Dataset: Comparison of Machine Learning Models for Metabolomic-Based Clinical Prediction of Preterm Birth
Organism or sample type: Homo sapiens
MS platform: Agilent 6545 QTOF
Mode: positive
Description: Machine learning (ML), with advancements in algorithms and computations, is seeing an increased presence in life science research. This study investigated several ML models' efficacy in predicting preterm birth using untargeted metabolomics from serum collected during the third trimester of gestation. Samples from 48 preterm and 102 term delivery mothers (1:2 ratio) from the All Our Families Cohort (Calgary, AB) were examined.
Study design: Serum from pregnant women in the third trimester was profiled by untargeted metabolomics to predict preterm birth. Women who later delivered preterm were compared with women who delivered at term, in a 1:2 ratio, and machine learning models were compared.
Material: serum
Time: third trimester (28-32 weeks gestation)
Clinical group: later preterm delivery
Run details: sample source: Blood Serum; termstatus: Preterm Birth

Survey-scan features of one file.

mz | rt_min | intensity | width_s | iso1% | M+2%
373.236 | 9.93 | 9.8e2 | 11 | 40 | -
317.207 | 9.94 | 7.2e2 | 8 | - | -
365.191 | 9.94 | 5.9e2 | 5 | - | -
280.190 | 9.96 | 1.1e3 | 4 | - | -
718.528 | 9.96 | 5.6e2 | 11 | - | -
489.338 | 9.96 | 3.3e3 | 7 | 33 | -
724.487 | 9.96 | 1.5e3 | 10 | - | -
546.353 | 9.96 | 1.1e3 | 3 | - | -
315.193 | 9.96 | 9.6e2 | 4 | - | -
421.745 | 9.96 | 5.7e2 | 3 | - | -
310.156 | 9.97 | 2.0e3 | 3 | 23 | 33
629.396 | 9.97 | 1.5e3 | 13 | - | -
185.588 | 9.97 | 2.4e3 | 4 | 21 | -
215.106 | 9.97 | 1.3e3 | 4 | - | -
393.157 | 9.97 | 1.1e3 | 4 | - | -
451.265 | 9.97 | 5.4e2 | 4 | - | -
531.218 | 9.97 | 5.1e2 | 8 | - | -
161.096 | 9.98 | 1.5e3 | 4 | - | -
249.182 | 9.98 | 1.2e3 | 17 | - | -
206.101 | 9.98 | 1.1e3 | 4 | - | -
651.409 | 9.98 | 1.1e3 | 14 | - | -
209.117 | 9.98 | 9.8e2 | 4 | - | -
332.221 | 9.98 | 8.8e2 | 4 | - | -
269.137 | 9.98 | 8.3e2 | 4 | - | -
294.206 | 9.98 | 7.3e2 | 4 | - | -
626.918 | 9.98 | 6.7e2 | 10 | 59 | -
299.161 | 9.99 | 2.6e3 | 4 | - | -
194.593 | 9.99 | 1.3e3 | 4 | 34 | -
328.179 | 9.99 | 7.4e2 | 2 | - | -
449.147 | 9.99 | 6.6e2 | 4 | - | -
363.156 | 9.99 | 6.1e2 | 5 | - | -
69.994 | 10.00 | 2.6e3 | 220 | - | -
479.318 | 10.00 | 7.6e2 | 12 | - | -
570.353 | 10.00 | 6.9e2 | 4 | 39 | -
237.111 | 10.00 | 6.1e2 | 3 | - | -
259.167 | 10.00 | 5.1e2 | 8 | - | -
487.832 | 10.01 | 1.6e3 | 10 | 59 | -
490.812 | 10.02 | 2.8e3 | 12 | - | -
437.211 | 10.02 | 6.2e2 | 3 | - | -
186.185 | 10.02 | 5.9e2 | 4 | - | -
629.898 | 10.02 | 1.0e3 | 10 | 43 | -
313.233 | 10.03 | 7.9e2 | 13 | - | -
476.273 | 10.03 | 1.8e3 | 4 | 28 | -
246.623 | 10.03 | 1.1e3 | 4 | 36 | -
331.187 | 10.04 | 2.7e3 | 7 | 22 | -
539.317 | 10.04 | 2.6e3 | 5 | - | -
495.291 | 10.04 | 8.0e2 | 4 | - | -
674.502 | 10.04 | 6.0e2 | 11 | - | -
269.208 | 10.05 | 1.5e3 | 11 | - | -
607.885 | 10.05 | 1.4e3 | 12 | - | -
468.799 | 10.06 | 2.7e3 | 13 | - | -
257.150 | 10.06 | 8.7e2 | 4 | - | -
505.310 | 10.06 | 5.6e2 | 7 | 60 | -
465.819 | 10.06 | 1.5e3 | 13 | - | -
457.305 | 10.06 | 8.2e2 | 11 | 50 | -
349.161 | 10.07 | 6.8e2 | 3 | - | -
604.905 | 10.07 | 6.7e2 | 13 | 68 | -
235.167 | 10.07 | 6.4e2 | 5 | - | -
327.192 | 10.07 | 1.7e3 | 5 | 21 | -
429.142 | 10.07 | 7.9e2 | 4 | - | -
466.321 | 10.08 | 7.9e2 | 12 | - | -
329.171 | 10.08 | 5.3e2 | 2 | - | -
329.207 | 10.08 | 2.2e3 | 9 | 16 | -
607.383 | 10.08 | 2.1e3 | 13 | 29 | -
279.194 | 10.08 | 1.0e3 | 4 | - | -
140.068 | 10.10 | 2.1e3 | 8 | - | -
469.300 | 10.10 | 7.9e2 | 13 | - | -
603.297 | 10.11 | 2.3e3 | 5 | - | -
524.298 | 10.11 | 9.2e2 | 4 | 64 | -
295.642 | 10.11 | 7.8e2 | 5 | - | -
526.301 | 10.11 | 5.6e2 | 5 | - | -
586.307 | 10.12 | 2.7e3 | 4 | 27 | -
962.592 | 10.12 | 9.2e2 | 3 | 42 | -
534.292 | 10.12 | 7.3e2 | 4 | - | -
762.977 | 10.12 | 6.8e2 | 4 | 86 | -
522.795 | 10.12 | 5.3e2 | 4 | 83 | -
991.670 | 10.12 | 1.9e3 | 3 | 54 | 15
765.986 | 10.12 | 1.4e3 | 3 | 91 | -
595.255 | 10.12 | 5.4e2 | 7 | - | -
298.144 | 10.13 | 1.0e3 | 6 | 37 | -
597.280 | 10.13 | 9.5e2 | 7 | - | -
540.318 | 10.13 | 9.0e2 | 5 | - | -
296.145 | 10.13 | 8.1e2 | 5 | - | -
586.372 | 10.13 | 7.0e2 | 11 | - | -
604.300 | 10.13 | 5.7e2 | 4 | - | -
297.146 | 10.13 | 2.2e3 | 6 | 41 | -
580.290 | 10.13 | 1.3e3 | 7 | 31 | -
276.633 | 10.13 | 7.2e2 | 7 | - | -
618.245 | 10.13 | 6.0e2 | 5 | - | -
445.312 | 10.14 | 9.2e2 | 7 | - | -
913.604 | 10.14 | 7.3e2 | 11 | - | -
490.634 | 10.14 | 5.1e2 | 12 | - | -
582.892 | 10.15 | 9.1e2 | 13 | 67 | -
292.654 | 10.15 | 1.3e3 | 6 | 46 | -
307.166 | 10.15 | 8.2e2 | 4 | - | -
214.216 | 10.16 | 5.4e2 | 4 | - | -
98.984 | 10.16 | 2.8e3 | 4 | - | -
585.370 | 10.16 | 2.5e3 | 14 | 62 | -
312.229 | 10.16 | 2.1e3 | 4 | - | -
555.316 | 10.16 | 6.6e2 | 3 | - | -
